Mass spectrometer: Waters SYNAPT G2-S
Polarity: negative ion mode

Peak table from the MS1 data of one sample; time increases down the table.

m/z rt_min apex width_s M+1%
176.901 1.37 2.5e2 20 -
286.983 1.45 5.3e2 43 -
224.993 1.45 4.1e2 25 -
164.957 1.45 2.6e2 28 -
212.054 1.51 1.1e3 12 -
102.056 1.51 1.0e3 16 -
206.977 1.51 9.3e2 23 -
210.039 1.51 8.1e2 28 -
135.031 1.51 7.6e2 16 -
171.028 1.51 7.5e2 28 -
250.039 1.51 6.4e2 16 -
202.018 1.51 5.0e2 36 -
160.998 1.51 4.2e2 15 -
215.053 1.51 4.1e2 20 -
232.998 1.51 3.5e2 15 -
126.056 1.51 3.4e2 20 -
404.154 1.51 2.5e2 23 -
186.077 1.57 8.1e2 28 -
239.902 1.57 6.6e2 28 -
439.018 1.57 6.5e2 16 -
254.917 1.57 6.0e2 15 -
112.986 1.57 5.9e2 33 -
198.077 1.57 4.7e2 23 -
307.048 1.65 1.0e3 28 -
451.107 1.65 9.9e2 20 -
143.034 1.65 9.0e2 32 -
232.059 1.65 8.9e2 20 -
130.966 1.65 7.1e2 36 -
317.051 1.65 6.6e2 20 -
213.088 1.65 6.6e2 25 -
503.070 1.65 6.3e2 12 -
195.912 1.65 4.5e2 23 -
101.941 1.65 3.2e2 23 -
325.995 1.65 2.1e2 28 -
378.103 1.71 6.8e2 25 -
290.033 1.71 5.7e2 20 -
154.050 1.79 6.2e2 16 -
381.036 1.79 5.5e2 16 -
262.074 1.84 8.3e2 28 -
445.131 1.84 6.8e2 13 -
416.120 1.84 5.8e2 24 -
233.103 1.92 1.0e3 29 -
387.092 1.92 9.1e2 29 -
273.060 1.92 8.4e2 12 -
417.101 1.92 5.9e2 32 -
185.044 1.92 5.7e2 28 -
231.087 1.98 1.1e3 17 -
320.935 1.98 1.1e3 15 -
403.121 1.98 1.0e3 20 -
433.131 1.98 9.5e2 15 -
157.014 1.98 8.8e2 62 -
103.004 1.98 7.3e2 45 -
376.065 1.98 5.8e2 20 -
241.070 1.98 4.8e2 29 -
287.076 2.04 1.2e3 25 -
165.018 2.04 1.1e3 24 -
290.070 2.04 1.1e3 37 -
431.155 2.04 1.0e3 17 -
180.066 2.04 7.2e2 25 -
129.056 2.04 5.3e2 20 -
353.087 2.12 1.1e3 29 -
143.071 2.12 9.1e2 29 -
349.056 2.12 7.9e2 29 -
227.056 2.12 6.8e2 45 -
423.149 2.12 6.5e2 17 -
229.071 2.18 8.9e2 33 -
391.160 2.26 1.0e3 29 -
417.139 2.32 9.6e2 54 -
461.201 2.32 4.9e2 65 -
459.186 2.40 6.1e2 32 -
331.140 2.46 9.3e2 42 -
375.165 2.46 8.9e2 33 -
153.092 2.46 7.2e2 25 -
471.183 2.52 9.2e2 17 -
359.170 2.52 6.9e2 29 -
318.101 2.52 6.2e2 17 -
448.226 2.52 5.4e2 37 -
427.159 2.52 5.3e2 33 -
245.140 2.60 9.9e2 17 -
331.090 2.60 9.5e2 17 -
439.123 2.60 7.0e2 29 -
441.138 2.66 1.1e3 37 -
330.100 2.66 6.2e2 24 -
569.128 2.94 8.1e2 20 -
259.118 3.00 6.0e2 37 -
380.176 3.00 5.4e2 25 -
287.150 3.08 1.0e3 25 -
221.079 3.08 8.9e2 21 -
427.159 3.08 7.8e2 17 -
164.071 3.08 6.2e2 37 -
299.022 3.08 4.9e2 28 -
441.135 3.08 4.1e2 41 -
355.104 3.08 4.0e2 56 -
455.151 3.08 3.4e2 78 -
443.153 3.13 1.1e3 57 -
181.050 3.13 7.3e2 28 -
331.139 3.13 6.7e2 25 -
358.095 3.13 6.6e2 17 -
301.165 3.13 6.3e2 17 -
419.193 3.13 6.0e2 23 -
439.125 3.13 5.7e2 28 -
205.050 3.13 4.9e2 41 -
332.116 3.13 4.6e2 20 -
379.197 3.13 4.1e2 20 -
449.106 3.13 3.9e2 28 -
417.173 3.13 3.4e2 49 -
181.086 3.21 1.1e3 17 -
443.191 3.21 1.1e3 49 -
335.168 3.21 7.8e2 25 -
497.199 3.21 6.6e2 65 -
299.159 3.21 5.7e2 25 -
262.111 3.27 1.1e3 20 -
405.119 3.27 1.0e3 41 -
335.122 3.27 9.9e2 16 -
263.054 3.27 9.2e2 32 -
186.930 3.27 5.1e2 65 -
309.133 3.27 5.0e2 25 -
246.038 3.27 4.2e2 37 -
111.009 3.27 4.0e2 65 -
303.053 3.35 1.1e3 33 -
451.121 3.35 8.6e2 32 -
162.023 3.35 8.4e2 33 -
275.023 3.35 8.2e2 25 -
269.101 3.35 5.0e2 36 -
407.191 3.35 4.5e2 40 -
215.129 3.35 4.1e2 32 -
251.091 3.41 5.6e2 61 -
483.145 3.41 4.3e2 45 -
313.034 3.47 1.0e3 20 -
313.165 3.47 6.3e2 23 -
318.137 3.47 3.5e2 40 -
291.107 3.47 3.2e2 36 -
321.094 3.47 2.7e2 56 -
151.076 3.47 2.1e2 20 -
179.071 3.55 9.3e2 20 -
453.137 3.55 9.0e2 28 -
269.138 3.55 6.1e2 36 -
191.071 3.55 6.0e2 35 -
316.122 3.55 4.1e2 63 -
395.087 3.55 2.1e2 33 -
271.155 3.60 1.0e3 36 -
131.037 3.60 9.2e2 16 -
313.128 3.60 4.5e2 16 -
389.181 3.60 3.9e2 32 -
175.959 3.60 2.7e2 56 -
423.128 3.68 6.6e2 25 -
433.151 3.68 4.9e2 35 -
513.194 3.68 2.3e2 36 -
134.062 3.68 2.2e2 33 -
171.103 3.74 1.2e3 20 -
515.209 3.74 9.0e2 40 -
467.153 3.74 8.0e2 23 -
359.169 3.82 5.6e2 81 -
285.169 3.82 3.1e2 28 -
461.199 3.82 2.9e2 41 -
475.833 3.82 2.5e2 36 -
206.972 3.82 2.5e2 40 -
274.884 3.82 2.1e2 32 -
229.144 3.88 1.1e3 16 -
453.138 3.88 1.0e3 20 -
387.166 3.88 9.7e2 23 -
377.146 3.88 9.3e2 28 -
149.061 3.88 5.7e2 60 -
254.925 3.88 5.2e2 48 -
297.132 3.88 5.0e2 28 -
102.957 3.88 3.0e2 43 -
157.012 3.88 2.4e2 16 -
201.023 3.94 9.1e2 23 -
176.028 3.94 6.8e2 16 -
103.004 3.94 2.2e2 15 -
411.162 4.01 2.5e2 23 -
287.149 4.07 1.1e3 28 -
322.131 4.07 6.3e2 41 -
465.846 4.07 2.6e2 23 -
528.116 4.15 7.0e2 20 -
242.997 4.15 5.5e2 16 -
271.026 4.15 4.6e2 25 -
317.880 4.15 4.2e2 68 -
371.900 4.15 2.5e2 28 -
143.935 4.15 2.5e2 45 -
146.937 4.15 2.3e2 16 -
121.029 4.15 1.9e2 32 -
290.884 4.15 1.8e2 20 -
469.167 4.21 1.1e3 25 -
311.113 4.21 7.2e2 25 -
254.916 4.21 3.2e2 32 -
452.922 4.21 3.1e2 56 -
163.941 4.21 2.8e2 48 -
190.928 4.21 2.6e2 45 -
400.132 4.21 2.4e2 32 -
417.176 4.21 2.2e2 45 -
443.153 4.29 1.1e3 23 -
169.086 4.29 8.7e2 20 -
309.130 4.29 6.7e2 35 -
539.246 4.29 6.5e2 33 -
384.110 4.29 5.1e2 28 -
356.115 4.29 4.5e2 45 -
477.173 4.29 3.6e2 20 -
339.866 4.29 3.5e2 104 -
471.182 4.35 8.2e2 16 -
